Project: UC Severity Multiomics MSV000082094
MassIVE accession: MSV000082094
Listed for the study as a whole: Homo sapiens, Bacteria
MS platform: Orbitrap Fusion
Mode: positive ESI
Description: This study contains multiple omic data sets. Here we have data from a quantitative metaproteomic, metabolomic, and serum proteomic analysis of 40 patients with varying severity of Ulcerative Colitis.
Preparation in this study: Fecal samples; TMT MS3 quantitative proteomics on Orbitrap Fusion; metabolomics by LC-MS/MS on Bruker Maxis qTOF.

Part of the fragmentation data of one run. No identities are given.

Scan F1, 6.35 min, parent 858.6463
idx	Product m/z	intensity
1	395.2872	9
2	397.3062	41
3	398.3111	14
4	413.2634	26
5	413.3104	9
6	415.3183	100
7	416.3218	18
8	433.3224	5
9	466.3405	6
10	468.3638	96
11	469.3686	17
12	470.3714	8
13	471.2179	6
14	473.3266	9

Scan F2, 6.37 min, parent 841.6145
idx	Product m/z	intensity
1	255.2083	5
2	355.2613	11
3	357.2773	10
4	373.2723	6
5	374.2822	4
6	382.1314	4
7	397.3068	100
8	398.3098	20
9	399.3182	5
10	413.2979	11
11	415.3172	84
12	416.3194	19
13	449.2832	10
14	450.2978	4

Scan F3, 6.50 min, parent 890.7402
idx	Product m/z	intensity
1	131.0874	7
2	383.3251	59
3	384.3415	10
4	401.3378	100
5	402.3416	22
6	403.3458	9
7	409.2273	6
8	419.3105	10
9	419.3500	11
10	437.3679	15
11	454.3863	77
12	455.3835	6
13	459.3370	17
14	873.6954	7

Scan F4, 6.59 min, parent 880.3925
idx	Product m/z	intensity
1	129.0923	6
2	137.0585	7
3	142.0247	6
4	181.1228	8
5	225.1272	9
6	378.2420	7
7	383.0459	6
8	485.2335	5
9	505.2248	7
10	525.2668	6
11	576.3239	6
12	627.2830	6
13	820.3688	9
14	880.3923	100

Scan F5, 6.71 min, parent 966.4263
idx	Product m/z	intensity
1	118.0907	7
2	188.0145	6
3	193.1052	7
4	283.1080	6
5	344.2304	6
6	464.3163	8
7	496.3367	8
8	518.3232	18
9	519.2573	6
10	519.3279	7
11	558.2250	6
12	906.4283	7
13	908.4034	6
14	966.4348	100

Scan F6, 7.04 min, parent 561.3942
idx	Product m/z	intensity
1	96.0450	9
2	111.0076	8
3	134.9306	7
4	155.0660	8
5	161.1331	8
6	167.1533	8
7	181.0865	7
8	217.1913	12
9	263.1399	8
10	317.2070	9
11	321.2289	7
12	351.2479	11
13	500.3544	9
14	561.3932	100

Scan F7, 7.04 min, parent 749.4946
idx	Product m/z	intensity
1	159.0006	4
2	184.0685	6
3	249.1140	6
4	325.1780	4
5	333.1979	4
6	351.1754	5
7	351.2407	8
8	352.2576	5
9	365.1280	12
10	421.2260	100
11	422.2243	16
12	431.2845	5
13	437.2673	5
14	450.2672	6

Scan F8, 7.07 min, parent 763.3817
idx	Product m/z	intensity
1	121.0591	5
2	123.0429	5
3	146.9828	6
4	184.0733	9
5	251.1285	5
6	321.1492	9
7	329.1454	5
8	337.2588	6
9	365.1220	11
10	421.2324	100
11	422.2366	20
12	423.2311	10
13	450.2763	6
14	580.3888	5

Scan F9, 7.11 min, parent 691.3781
idx	Product m/z	intensity
1	349.2314	47
2	350.2351	7
3	351.2431	12
4	363.1783	3
5	365.1337	100
6	365.1856	4
7	366.1363	22

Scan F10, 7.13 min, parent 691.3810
idx	Product m/z	intensity
1	349.2312	25
2	350.2349	4
3	351.2424	8
4	365.1328	100
5	366.1355	17

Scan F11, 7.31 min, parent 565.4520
idx	Product m/z	intensity
1	109.1025	5
2	149.1299	10
3	163.1470	6
4	177.1633	6
5	195.1375	11
6	209.1552	9
7	223.1686	7
8	235.1681	6
9	245.2249	9
10	249.1825	9
11	323.2711	11
12	341.2802	15
13	359.2924	100
14	360.2972	25

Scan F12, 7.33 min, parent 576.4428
idx	Product m/z	intensity
1	109.0676	10
2	196.1461	10
3	197.0390	10
4	279.1175	23
5	279.1580	9
6	281.0946	16
7	283.1582	10
8	301.1412	100
9	319.2228	14
10	359.2973	37
11	399.2853	50
12	400.2879	11
13	573.3730	10
14	574.3663	11

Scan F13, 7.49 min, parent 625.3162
idx	Product m/z	intensity
1	121.0644	8
2	191.1065	28
3	209.0756	10
4	209.1190	17
5	251.1253	15
6	269.1323	8
7	279.1203	8
8	299.1828	8
9	311.1334	8
10	323.2558	100
11	324.2574	28
12	371.1706	9
13	453.1642	10
14	625.3156	25

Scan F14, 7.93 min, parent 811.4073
idx	Product m/z	intensity
1	101.0625	7
2	181.0873	5
3	184.0730	100
4	195.0981	5
5	241.1205	5
6	252.2696	6
7	255.1228	6
8	328.2115	5
9	395.1690	7
10	464.3107	5
11	481.3553	6
12	485.2755	8
13	751.3777	6
14	811.4101	27

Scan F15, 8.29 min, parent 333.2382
idx	Product m/z	intensity
1	150.0906	6
2	152.1056	7
3	194.0803	7
4	195.0882	11
5	224.1263	100

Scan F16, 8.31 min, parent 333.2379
idx	Product m/z	intensity
1	150.0899	8
2	152.1040	10
3	194.0812	6
4	195.0863	19
5	224.1257	100

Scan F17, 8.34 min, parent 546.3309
idx	Product m/z	intensity
1	109.0640	6
2	179.0700	5
3	197.0839	5
4	235.1269	8
5	237.1057	5
6	239.0852	5
7	249.1145	5
8	263.0470	9
9	319.1070	25
10	333.2385	9
11	375.1681	100
12	376.1690	14
13	431.2372	13
14	521.2477	7

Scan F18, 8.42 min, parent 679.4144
idx	Product m/z	intensity
1	123.0393	5
2	286.1222	3
3	324.1933	5
4	337.1578	3
5	337.9077	3
6	338.1627	6
7	339.1662	4
8	345.1950	3
9	365.1232	3
10	367.1832	4
11	409.2677	3
12	421.1641	4
13	425.1750	4
14	679.4210	100

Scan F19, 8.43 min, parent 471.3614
idx	Product m/z	intensity
1	137.1318	4
2	139.0377	4
3	164.0780	4
4	165.0880	100
5	166.0918	13
6	167.1023	5
7	181.1191	73
8	209.0753	4
9	222.1183	4
10	237.1052	5
11	311.1178	6
12	325.2291	10
13	326.2271	8
14	433.3551	4

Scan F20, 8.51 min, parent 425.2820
idx	Product m/z	intensity
1	85.0297	9
2	109.1020	9
3	121.0585	14
4	123.0759	7
5	134.1040	9
6	145.1031	8
7	163.0693	7
8	165.0892	8
9	207.1009	9
10	235.0968	9
11	281.1325	8
12	296.1543	8
13	301.1290	11
14	425.2801	100

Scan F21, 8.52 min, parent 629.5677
idx	Product m/z	intensity
1	121.1002	6
2	135.1150	18
3	149.1308	15
4	163.1452	9
5	177.1611	8
6	191.1760	8
7	199.1657	6
8	213.1821	7
9	247.2382	64
10	248.2438	10
11	265.2485	79
12	266.2520	16
13	297.2737	100
14	298.2774	18

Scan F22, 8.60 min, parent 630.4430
idx	Product m/z	intensity
1	117.0910	12
2	157.1247	7
3	175.1300	11
4	185.1531	7
5	233.1713	6
6	247.2365	16
7	248.2362	6
8	265.2489	44
9	266.2513	7
10	297.2747	100
11	298.2784	21
12	389.2451	10
13	447.2893	9
14	563.3712	7

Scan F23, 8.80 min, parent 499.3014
idx	Product m/z	intensity
1	109.0979	4
2	123.0404	7
3	136.1223	4
4	179.0587	4
5	181.0840	15
6	195.0966	10
7	251.1222	4
8	275.1568	4
9	309.1285	6
10	335.2156	17
11	336.2170	7
12	450.3629	4
13	497.3249	5
14	499.3021	100

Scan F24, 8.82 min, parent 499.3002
idx	Product m/z	intensity
1	105.0726	6
2	121.1051	5
3	123.0419	13
4	125.0424	6
5	165.0532	6
6	181.1651	7
7	205.0902	5
8	209.1133	6
9	265.0989	5
10	295.1666	5
11	335.2207	24
12	336.2237	8
13	350.2077	5
14	499.3033	100

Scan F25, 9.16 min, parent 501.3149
idx	Product m/z	intensity
1	119.0873	9
2	159.1196	6
3	178.0943	6
4	179.0991	6
5	181.0738	7
6	183.0619	12
7	197.0782	6
8	198.0386	6
9	209.0766	6
10	247.0730	6
11	253.0866	6
12	319.1005	7
13	387.1870	6
14	501.3176	100

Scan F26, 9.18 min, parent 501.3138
idx	Product m/z	intensity
1	95.0944	4
2	101.0620	5
3	123.0411	7
4	123.1188	5
5	149.0547	4
6	151.0683	4
7	163.1097	4
8	177.0834	6
9	179.0713	4
10	181.0811	6
11	197.0726	5
12	237.1078	5
13	255.1129	6
14	501.3135	100

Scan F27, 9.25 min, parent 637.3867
idx	Product m/z	intensity
1	179.1072	8
2	209.0785	18
3	211.0960	100
4	223.1461	8
5	239.0863	10
6	263.2115	7
7	271.1168	9
8	339.1366	7
9	341.1631	7
10	353.1066	6
11	367.1743	7
12	465.2471	7
13	635.4001	8
14	637.3900	28

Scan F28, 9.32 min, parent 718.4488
idx	Product m/z	intensity
1	175.1309	11
2	184.0728	100
3	193.0850	17
4	195.1002	12
5	237.1081	18
6	297.1268	10
7	334.1601	14
8	337.1648	10
9	389.2477	23
10	447.2883	14
11	563.3663	17
12	621.4166	15
13	658.4266	19
14	718.4509	66

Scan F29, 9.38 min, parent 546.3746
idx	Product m/z	intensity
1	123.0414	15
2	185.0763	17
3	195.0964	12
4	237.1133	8
5	255.0831	11
6	267.1272	15
7	293.1745	8
8	345.1458	9
9	432.2326	21
10	434.2508	25
11	435.2587	20
12	544.3596	11
13	544.4014	9
14	546.3736	100

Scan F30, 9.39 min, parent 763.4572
idx	Product m/z	intensity
1	104.1108	8
2	123.0409	11
3	177.0871	7
4	184.0733	100
5	185.0744	12
6	195.1014	7
7	255.1146	8
8	263.1222	7
9	311.1537	7
10	323.2216	10
11	337.1665	8
12	343.1880	7
13	357.1491	9
14	763.4560	29
